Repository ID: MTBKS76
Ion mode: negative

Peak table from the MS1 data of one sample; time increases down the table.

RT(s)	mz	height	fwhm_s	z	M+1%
1623	544.022	3.8e3	17	-	-
1629	377.182	8.3e3	33	1	19
1629	759.239	7.1e3	11	1	41
1634	359.135	6.1e3	17	-	-
1634	447.095	4.4e3	15	-	-
1638	711.181	7.9e3	44	1	27
1638	345.156	7.7e3	17	1	18
1640	422.093	3.2e3	15	-	-
1641	601.133	2.9e3	55	-	-
1643	501.103	2.9e3	20	-	-
1643	1099.688	2.8e3	89	-	-
1645	579.150	1.4e4	57	-	-
1645	839.190	8.7e3	45	-	-
1645	298.593	7.2e3	47	-	-
1645	417.102	5.7e3	15	-	-
1645	266.965	3.8e3	78	-	-
1645	491.121	2.7e3	16	-	-
1647	349.115	1.1e4	22	-	-
1647	264.968	5.2e3	123	-	-
1647	305.125	4.4e3	28	-	-
1647	569.086	2.9e3	22	-	-
1647	841.136	2.6e3	37	-	-
1647	981.255	2.5e3	11	-	-
1647	395.120	2.2e3	24	-	-
1648	665.172	2.5e4	43	1	30
1648	761.173	5.4e3	40	-	-
1650	1304.569	6.1e3	9	1	82
1650	793.184	5.5e3	47	-	-
1650	677.174	5.4e3	49	1	33
1650	947.165	4.3e3	38	-	-
1650	728.276	2.9e3	14	-	-
1650	553.288	2.8e3	14	-	-
1650	1043.272	2.8e3	13	-	-
1651	1382.594	1.7e4	11	1	79
1651	959.265	1.6e4	50	1	35
1651	713.793	1.6e4	9	2	76
1651	766.782	1.2e4	9	2	84
1651	656.796	8.4e3	9	2	129
1651	674.785	8.2e3	8	2	97
1651	1268.594	7.5e3	12	1	90
1651	339.901	5.1e3	8	-	-
1651	362.600	4.6e3	47	2	36
1651	727.143	3.6e3	36	-	-
1651	947.302	3.2e3	26	-	-
1651	1074.314	2.4e3	15	-	-
1651	174.956	2.3e3	44	-	-
1653	840.193	4.9e3	21	1	39
1653	839.138	3.2e3	43	-	-
1653	395.112	2.9e3	81	-	-
1653	728.388	2.3e3	47	-	-
1653	580.154	2.3e3	55	-	-
1654	760.321	8.6e3	22	-	-
1656	477.141	3.8e3	51	-	-
1656	357.098	2.8e3	44	-	-
1656	835.359	2.8e3	25	-	-
1656	199.063	2.8e3	27	-	-
1656	462.912	2.7e3	31	-	-
1657	645.239	4.5e3	17	-	-
1657	623.107	4.1e3	17	-	-
1657	387.109	2.8e3	47	-	-
1657	596.172	2.2e3	25	-	-
1657	600.192	2.2e3	40	-	-
1659	555.119	2.7e4	16	1	22
1659	577.252	2.0e4	15	1	26
1659	1476.648	5.5e3	9	1	72
1659	715.109	3.3e3	47	-	-
1659	762.177	2.7e3	25	-	-
1659	661.407	2.5e3	23	-	-
1659	755.812	2.4e3	11	-	-
1659	966.333	2.4e3	20	-	-
1659	702.298	2.3e3	13	-	-
1661	787.233	1.2e4	11	1	29
1661	759.819	1.1e4	27	-	-
1661	945.167	7.3e3	34	-	-
1661	733.160	3.7e3	41	-	-
1661	1207.341	3.4e3	31	-	-
1661	741.226	2.8e3	13	-	-
1661	848.811	2.7e3	17	-	-
1661	590.055	2.4e3	11	-	-
1661	649.368	2.1e3	29	-	-
1662	311.114	5.0e3	20	-	-
1662	615.322	3.9e3	9	-	-
1662	1027.252	3.1e3	31	-	-
1664	599.190	1.2e4	47	-	-
1664	984.229	7.2e3	13	1	48
1664	609.112	6.5e3	44	-	-
1664	965.262	6.1e3	18	-	-
1664	358.094	4.2e3	14	-	-
1664	203.720	2.5e3	25	-	-
1665	374.071	9.9e3	14	-	-
1665	739.107	7.9e3	47	-	-
1665	786.116	6.6e3	28	-	-
1665	667.107	5.0e3	47	-	-
1665	633.161	4.4e3	43	-	-
1665	355.104	3.9e3	16	-	-
1665	859.119	3.8e3	25	-	-
1665	805.125	2.9e3	23	-	-
1665	615.292	2.8e3	10	-	-
1665	667.176	2.3e3	41	-	-
1665	653.112	2.3e3	41	-	-
